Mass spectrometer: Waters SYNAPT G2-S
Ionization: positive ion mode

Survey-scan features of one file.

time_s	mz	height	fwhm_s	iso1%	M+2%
169	166.097	1.2e2	8	-	-
170	326.377	3.5e2	11	-	-
170	148.087	2.9e2	5	-	-
170	344.986	2.0e2	7	-	-
170	705.127	1.8e2	13	-	-
171	308.013	2.7e2	7	-	-
171	175.133	2.7e2	21	-	-
171	663.451	1.5e2	20	-	-
171	271.166	1.5e2	24	-	-
171	309.012	1.2e2	6	-	-
171	165.052	1.2e2	6	-	-
172	241.269	2.6e2	14	-	-
172	382.991	1.8e2	6	-	-
172	782.145	1.3e2	18	-	-
173	780.142	1.7e2	9	-	-
173	139.122	1.4e2	12	-	-
175	834.223	3.1e2	23	-	-
175	781.144	2.4e2	9	-	-
176	125.018	1.3e2	11	-	-
177	286.338	2.0e2	12	-	-
178	335.339	2.2e2	12	-	-
178	125.071	1.7e2	20	-	-
178	281.050	1.5e2	7	-	-
178	376.358	1.2e2	7	-	-
180	420.965	3.0e2	8	-	-
180	360.958	1.9e2	12	-	-
180	687.206	1.9e2	9	-	-
180	188.175	1.8e2	12	-	-
180	116.986	1.7e2	11	-	-
180	570.453	1.4e2	17	-	-
181	359.238	3.3e2	23	-	-
181	711.214	2.3e2	13	-	-
181	308.010	2.3e2	10	-	-
181	614.482	1.4e2	7	-	-
182	286.042	3.7e2	22	-	-
182	165.113	3.6e2	13	-	-
182	212.235	3.3e2	19	-	-
182	101.020	2.5e2	10	-	-
182	170.080	2.1e2	24	-	-
182	214.955	2.0e2	11	-	-
183	835.234	4.1e2	17	-	-
183	354.286	4.0e2	5	-	-
183	344.981	2.9e2	14	-	-
183	145.028	2.9e2	43	-	-
183	258.277	2.8e2	5	-	-
183	278.950	1.7e2	13	-	-
183	401.215	1.6e2	27	-	-
183	144.102	1.5e2	7	-	-
183	752.224	1.5e2	7	-	-
183	310.203	1.4e2	11	-	-
184	213.112	2.8e2	9	-	-
184	835.249	2.5e2	15	-	-
184	480.974	1.8e2	16	-	-
184	731.128	1.3e2	20	-	-
185	686.206	4.4e2	5	-	-
185	271.167	2.0e2	6	-	-
185	389.015	1.6e2	14	-	-
185	439.167	1.3e2	11	-	-
186	171.149	4.3e2	21	-	-
186	375.213	3.6e2	27	-	-
186	143.039	2.4e2	14	-	-
186	297.144	2.2e2	11	-	-
186	625.310	1.5e2	8	-	-
187	835.225	2.8e2	9	-	-
187	273.165	2.5e2	12	-	-
187	284.044	2.2e2	18	-	-
188	404.991	3.2e2	16	-	-
188	781.147	3.0e2	9	-	-
188	693.171	2.7e2	26	-	-
188	173.078	2.6e2	28	-	-
188	209.153	2.6e2	17	-	-
188	551.629	1.8e2	9	-	-
188	116.081	1.7e2	11	-	-
189	247.003	3.8e2	28	-	-
189	180.978	2.9e2	24	-	-
189	102.968	2.7e2	27	-	-
189	340.988	1.2e2	5	-	-
190	258.999	1.5e2	16	-	-
190	663.444	1.4e2	17	-	-
190	231.124	1.2e2	6	-	-
191	145.028	2.4e2	11	-	-
191	694.176	1.7e2	12	-	-
191	116.986	1.5e2	13	-	-
192	214.954	1.5e2	14	-	-
192	346.315	1.5e2	10	-	-
193	420.966	2.8e2	10	-	-
193	198.975	2.7e2	23	-	-
193	465.000	2.5e2	14	-	-
193	413.264	2.5e2	23	-	-
193	165.050	2.1e2	27	-	-
193	257.966	1.7e2	22	-	-
193	228.013	1.2e2	13	-	-
194	382.997	3.5e2	9	42	-
194	243.019	2.3e2	18	-	-
194	112.112	2.3e2	24	-	-
194	258.995	2.2e2	9	-	-
194	158.996	1.9e2	13	-	-
194	286.336	1.5e2	9	-	-
196	194.117	3.5e2	29	-	-
196	404.987	3.4e2	5	42	-
